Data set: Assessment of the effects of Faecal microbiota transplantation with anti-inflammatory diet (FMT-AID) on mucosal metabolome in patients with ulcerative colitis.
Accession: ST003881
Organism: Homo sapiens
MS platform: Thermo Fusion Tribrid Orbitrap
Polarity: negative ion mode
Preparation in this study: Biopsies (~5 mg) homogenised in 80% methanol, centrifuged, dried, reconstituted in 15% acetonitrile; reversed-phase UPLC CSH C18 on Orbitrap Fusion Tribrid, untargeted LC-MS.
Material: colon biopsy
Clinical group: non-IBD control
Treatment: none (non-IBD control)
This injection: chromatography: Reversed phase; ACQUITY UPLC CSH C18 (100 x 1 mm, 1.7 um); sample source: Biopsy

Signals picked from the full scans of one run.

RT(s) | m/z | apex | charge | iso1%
614 | 122.0247 | 1.4e4 | - | -
615 | 315.2545 | 2.9e5 | 1 | 21
615 | 406.2356 | 2.0e5 | - | -
615 | 380.2214 | 1.3e5 | - | -
615 | 582.3791 | 2.4e4 | - | -
617 | 165.0408 | 2.5e5 | - | -
617 | 309.2077 | 1.4e5 | 1 | 17
617 | 385.2004 | 1.1e5 | - | -
617 | 606.2519 | 9.2e4 | 1 | 32
617 | 276.1972 | 8.6e4 | - | -
617 | 305.2126 | 7.7e4 | - | -
617 | 642.3014 | 4.4e4 | - | -
617 | 564.2848 | 3.3e4 | - | -
617 | 211.1704 | 2.8e4 | - | -
617 | 512.2699 | 2.7e4 | - | -
617 | 600.3252 | 2.3e4 | - | -
617 | 164.0719 | 1.8e4 | - | -
617 | 436.2843 | 1.5e4 | - | -
619 | 471.2432 | 3.1e5 | - | -
619 | 241.1811 | 2.4e5 | - | -
619 | 174.9561 | 2.1e5 | - | -
619 | 510.2540 | 1.1e5 | - | -
619 | 253.0833 | 7.3e4 | - | -
619 | 215.9219 | 6.2e4 | - | -
619 | 337.2003 | 5.3e4 | - | -
619 | 467.2790 | 4.5e4 | - | -
619 | 129.9364 | 4.4e4 | - | -
619 | 522.2848 | 4.2e4 | - | -
619 | 497.3498 | 3.5e4 | - | -
619 | 242.9438 | 3.3e4 | - | -
619 | 644.3947 | 3.2e4 | - | -
619 | 401.2704 | 2.9e4 | - | -
619 | 103.0400 | 1.9e4 | - | -
619 | 452.9236 | 1.9e4 | 3 | 81
619 | 102.9334 | 1.8e4 | - | -
619 | 148.9187 | 1.8e4 | - | -
619 | 112.9873 | 1.7e4 | - | -
619 | 482.3043 | 1.6e4 | - | -
619 | 773.2313 | 1.4e4 | - | -
619 | 189.9315 | 1.3e4 | - | -
621 | 529.2816 | 2.4e5 | - | -
621 | 192.9289 | 8.8e4 | - | -
621 | 173.9261 | 4.4e4 | - | -
621 | 267.2334 | 4.1e4 | - | -
621 | 198.9317 | 4.0e4 | - | -
621 | 367.1590 | 3.7e4 | - | -
621 | 145.9235 | 3.7e4 | - | -
621 | 194.9243 | 3.5e4 | - | -
621 | 384.9361 | 3.4e4 | - | -
621 | 260.9166 | 2.9e4 | - | -
621 | 306.9197 | 2.0e4 | - | -
621 | 758.5439 | 1.7e4 | - | -
621 | 191.9187 | 1.4e4 | - | -
621 | 409.2732 | 1.3e4 | - | -
621 | 119.9074 | 1.3e4 | - | -
622 | 339.2155 | 8.2e4 | - | -
622 | 532.3420 | 5.0e4 | - | -
622 | 305.1895 | 4.5e4 | - | -
622 | 454.2361 | 3.3e4 | - | -
622 | 101.9413 | 1.9e4 | - | -
622 | 407.2031 | 1.9e4 | - | -
622 | 114.0561 | 1.4e4 | - | -
624 | 431.2035 | 3.0e5 | - | -
624 | 471.3368 | 2.5e5 | - | -
624 | 395.1538 | 2.3e5 | - | -
624 | 353.1873 | 1.7e5 | - | -
624 | 805.2213 | 1.6e5 | 1 | 38
624 | 536.3005 | 1.1e5 | 1 | 28
624 | 719.2751 | 8.1e4 | - | -
624 | 483.2434 | 4.7e4 | - | -
624 | 597.3061 | 4.0e4 | - | -
624 | 327.1642 | 3.2e4 | - | -
624 | 511.2574 | 3.2e4 | - | -
624 | 328.9043 | 3.1e4 | - | -
624 | 245.9247 | 3.1e4 | - | -
624 | 736.2656 | 2.9e4 | - | -
624 | 134.8659 | 2.8e4 | - | -
624 | 451.2838 | 2.7e4 | - | -
624 | 155.0017 | 2.5e4 | - | -
624 | 537.3273 | 2.4e4 | - | -
624 | 425.3643 | 1.8e4 | - | -
624 | 197.8080 | 1.8e4 | - | -
624 | 802.5623 | 1.7e4 | - | -
624 | 309.1534 | 1.4e4 | - | -
624 | 495.3295 | 1.4e4 | - | -
626 | 371.2446 | 2.5e5 | 1 | 20
626 | 455.2484 | 9.7e4 | - | -
626 | 885.5524 | 8.1e4 | 1 | 44
626 | 449.2684 | 6.4e4 | - | -
626 | 599.3216 | 6.2e4 | - | -
626 | 275.1693 | 6.1e4 | - | -
626 | 788.5468 | 5.9e4 | 1 | 51
626 | 833.5211 | 4.4e4 | - | -
626 | 471.2602 | 4.1e4 | - | -
626 | 495.2801 | 3.8e4 | - | -
626 | 448.2480 | 3.6e4 | - | -
626 | 571.2903 | 3.4e4 | - | -
626 | 381.2656 | 2.9e4 | - | -
626 | 835.5370 | 2.4e4 | 1 | 69
626 | 861.5524 | 2.4e4 | - | -
626 | 284.8779 | 2.2e4 | - | -
626 | 483.2738 | 2.2e4 | - | -
626 | 857.5209 | 2.1e4 | - | -
626 | 341.2701 | 2.0e4 | - | -
626 | 359.1485 | 1.9e4 | - | -
626 | 775.5520 | 1.7e4 | - | -
626 | 188.9028 | 1.5e4 | - | -
626 | 355.1958 | 1.4e4 | - | -
626 | 851.5661 | 1.4e4 | - | -
628 | 355.2052 | 2.9e5 | - | -
628 | 291.1608 | 2.7e5 | 1 | 15
628 | 404.2062 | 1.6e5 | 1 | 14
628 | 455.2037 | 1.5e5 | 1 | 26
628 | 357.2022 | 9.2e4 | - | -
628 | 340.2039 | 7.6e4 | - | -
628 | 509.2894 | 5.3e4 | - | -
628 | 293.1803 | 4.8e4 | - | -
628 | 587.3198 | 3.7e4 | - | -
628 | 378.2775 | 3.5e4 | - | -
628 | 523.1914 | 3.2e4 | - | -
628 | 528.2647 | 3.0e4 | - | -
628 | 339.1642 | 1.8e4 | - | -
628 | 498.2895 | 1.8e4 | - | -
628 | 148.9389 | 1.5e4 | - | -
628 | 217.9525 | 1.5e4 | - | -
628 | 511.3050 | 1.5e4 | - | -
629 | 566.2513 | 1.2e5 | - | -
629 | 397.2367 | 1.0e5 | - | -
629 | 589.3046 | 9.1e4 | 1 | 42
629 | 429.1747 | 7.2e4 | - | -
629 | 411.2162 | 6.5e4 | - | -
629 | 524.3003 | 5.0e4 | 1 | 25
629 | 619.2902 | 3.4e4 | - | -
629 | 786.5315 | 2.7e4 | - | -
629 | 458.1777 | 2.4e4 | - | -
629 | 477.1805 | 2.3e4 | - | -
629 | 743.4146 | 2.2e4 | - | -
629 | 185.9112 | 2.1e4 | - | -
629 | 595.2904 | 1.5e4 | - | -
631 | 243.1968 | 1.6e5 | - | -
631 | 580.2882 | 1.1e5 | - | -
631 | 447.1367 | 2.3e4 | - | -
631 | 515.3061 | 1.9e4 | - | -
631 | 453.3229 | 1.8e4 | - | -
633 | 323.1720 | 2.7e5 | - | -
633 | 518.2512 | 1.5e5 | - | -
633 | 283.2283 | 1.1e5 | - | -
633 | 315.1971 | 7.0e4 | - | -
633 | 653.3459 | 6.0e4 | - | -
633 | 146.9233 | 5.0e4 | - | -
633 | 299.2230 | 4.6e4 | - | -
633 | 550.1893 | 4.5e4 | - | -
633 | 493.2947 | 4.4e4 | - | -
633 | 393.1725 | 3.9e4 | - | -
633 | 112.0517 | 3.1e4 | - | -
633 | 481.3547 | 3.0e4 | - | -
633 | 850.5630 | 2.8e4 | - | -
633 | 747.5200 | 2.6e4 | - | -
633 | 586.2390 | 2.4e4 | - | -
633 | 495.2618 | 2.2e4 | - | -
633 | 396.8920 | 1.8e4 | - | -
635 | 377.2737 | 2.0e5 | - | -
635 | 355.3225 | 1.9e5 | 1 | 22
635 | 285.2440 | 1.3e5 | 1 | 16
635 | 365.2317 | 9.6e4 | - | -
635 | 630.3038 | 5.1e4 | - | -
635 | 483.3199 | 3.7e4 | - | -
635 | 542.2513 | 2.4e4 | - | -
635 | 310.9315 | 1.7e4 | - | -
635 | 481.2645 | 1.7e4 | - | -
635 | 510.2930 | 1.4e4 | - | -
636 | 556.3266 | 2.2e5 | - | -
636 | 305.1765 | 1.4e5 | - | -
636 | 372.3128 | 1.2e5 | - | -
636 | 383.3175 | 1.1e5 | 1 | 23
636 | 546.3941 | 1.1e5 | 1 | 28
636 | 337.1434 | 1.0e5 | - | -
636 | 416.3392 | 9.6e4 | - | -
636 | 389.2318 | 9.4e4 | - | -
636 | 459.2743 | 9.4e4 | - | -
636 | 301.1665 | 8.9e4 | - | -
636 | 452.2793 | 4.4e4 | - | -
636 | 357.2209 | 3.4e4 | - | -
636 | 514.3311 | 2.9e4 | - | -
636 | 362.2841 | 2.7e4 | - | -
636 | 267.1718 | 2.3e4 | - | -
638 | 606.3039 | 1.5e5 | - | -
638 | 528.2878 | 1.1e5 | - | -
638 | 478.2947 | 4.8e4 | - | -
638 | 668.2796 | 2.2e4 | - | -
640 | 683.3387 | 2.0e5 | 1 | 46
640 | 582.3793 | 1.0e5 | 1 | 29
640 | 600.2911 | 9.3e4 | 1 | 33
640 | 522.2745 | 6.2e4 | - | -
640 | 116.0787 | 3.7e4 | - | -
640 | 549.2930 | 2.5e4 | - | -
640 | 116.0800 | 2.3e4 | - | -
642 | 418.3105 | 2.3e5 | 1 | 20
642 | 614.3827 | 1.3e5 | - | -
642 | 587.3638 | 8.1e4 | - | -
